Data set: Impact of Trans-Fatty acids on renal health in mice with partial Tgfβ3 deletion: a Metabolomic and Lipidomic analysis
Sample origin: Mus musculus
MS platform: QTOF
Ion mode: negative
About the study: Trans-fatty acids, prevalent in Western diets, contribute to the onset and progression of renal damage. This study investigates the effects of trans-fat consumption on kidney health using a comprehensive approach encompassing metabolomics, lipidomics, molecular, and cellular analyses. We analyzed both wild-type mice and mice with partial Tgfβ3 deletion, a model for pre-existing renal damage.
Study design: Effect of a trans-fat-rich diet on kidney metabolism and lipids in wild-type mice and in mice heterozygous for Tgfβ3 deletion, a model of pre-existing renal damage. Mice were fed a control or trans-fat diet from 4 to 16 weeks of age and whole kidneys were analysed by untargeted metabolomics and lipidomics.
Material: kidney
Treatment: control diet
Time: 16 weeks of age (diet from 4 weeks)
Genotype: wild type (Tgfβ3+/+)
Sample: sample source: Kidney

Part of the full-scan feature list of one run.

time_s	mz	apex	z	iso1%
939	918.473	1.5e3	1	57
939	283.264	1.1e3	-	-
939	957.472	9.7e2	-	-
939	1029.398	9.2e2	-	-
939	933.457	8.9e2	-	-
940	864.512	2.8e3	-	-
940	880.519	2.1e3	1	57
940	1048.441	2.1e3	-	-
940	898.491	1.9e3	1	42
940	1025.452	1.7e3	-	-
940	824.497	1.6e3	-	-
940	988.693	1.5e3	1	80
940	1093.440	1.2e3	1	64
940	850.500	1.0e3	-	-
940	892.482	9.7e2	-	-
940	756.412	9.5e2	-	-
940	1116.429	9.4e2	-	-
941	299.028	2.1e3	-	-
941	313.078	1.8e3	-	-
941	902.597	1.6e3	-	-
941	1032.473	1.5e3	-	-
942	297.047	2.0e3	-	-
942	746.383	1.1e3	-	-
942	955.544	9.5e2	-	-
943	751.474	1.7e3	1	35
943	798.539	1.2e3	1	64
943	984.457	1.0e3	-	-
944	806.426	2.1e3	-	-
944	777.473	2.0e3	1	42
944	373.045	1.3e3	-	-
944	727.459	9.7e2	-	-
945	796.397	2.1e3	1	48
945	225.007	1.4e3	-	-
945	762.556	1.3e3	-	-
945	786.369	9.9e2	-	-
946	1038.486	1.4e3	-	-
946	903.601	9.5e2	-	-
946	788.367	8.9e2	-	-
947	1000.521	1.2e3	-	-
947	807.429	9.4e2	-	-
947	164.895	8.9e2	-	-
948	327.184	1.1e3	-	-
948	792.447	8.8e2	-	-
949	968.562	9.7e2	-	-
949	1038.928	8.8e2	-	-
950	761.574	1.4e3	-	-
950	1008.536	1.4e3	-	-
951	809.609	1.4e3	-	-
951	723.505	1.1e3	-	-
951	984.541	1.1e3	-	-
951	978.447	9.4e2	-	-
952	955.455	2.4e3	1	73
952	966.562	2.2e3	1	59
952	969.491	9.0e2	-	-
953	1014.708	3.0e3	1	67
954	1023.441	1.6e3	-	-
954	1031.535	1.6e3	1	69
954	1007.539	1.1e3	-	-
954	905.111	1.0e3	-	-
955	910.457	2.2e3	-	-
955	816.552	1.9e3	1	56
955	225.007	1.4e3	-	-
955	980.129	1.2e3	-	-
955	941.476	9.6e2	-	-
955	1002.522	8.8e2	-	-
956	636.557	1.3e3	-	-
956	896.607	9.3e2	-	-
957	968.486	1.5e3	-	-
957	1058.551	1.1e3	1	78
958	990.565	2.9e3	1	63
958	833.597	2.4e3	-	-
958	795.567	1.4e3	-	-
958	962.470	1.0e3	-	-
958	1028.534	8.8e2	-	-
958	160.842	8.8e2	-	-
960	1024.443	1.1e3	-	-
960	68.996	1.1e3	-	-
961	210.950	9.1e2	-	-
962	911.563	1.9e3	1	71
962	756.075	1.1e3	-	-
962	114.949	9.9e2	-	-
962	97.932	9.6e2	-	-
962	128.932	9.2e2	-	-
963	788.536	1.7e3	-	-
963	810.369	1.4e3	1	79
963	1154.775	9.1e2	-	-
964	225.007	1.1e3	-	-
964	930.647	9.7e2	-	-
964	168.989	9.5e2	-	-
965	820.398	2.3e3	1	48
965	718.538	2.2e3	1	47
965	979.130	2.0e3	-	-
965	801.473	1.9e3	1	45
965	703.543	1.1e3	-	-
965	964.137	1.0e3	-	-
965	188.948	9.1e2	-	-
966	352.861	1.6e3	-	-
966	830.426	1.5e3	1	82
966	775.475	1.1e3	-	-
967	815.599	1.1e3	-	-
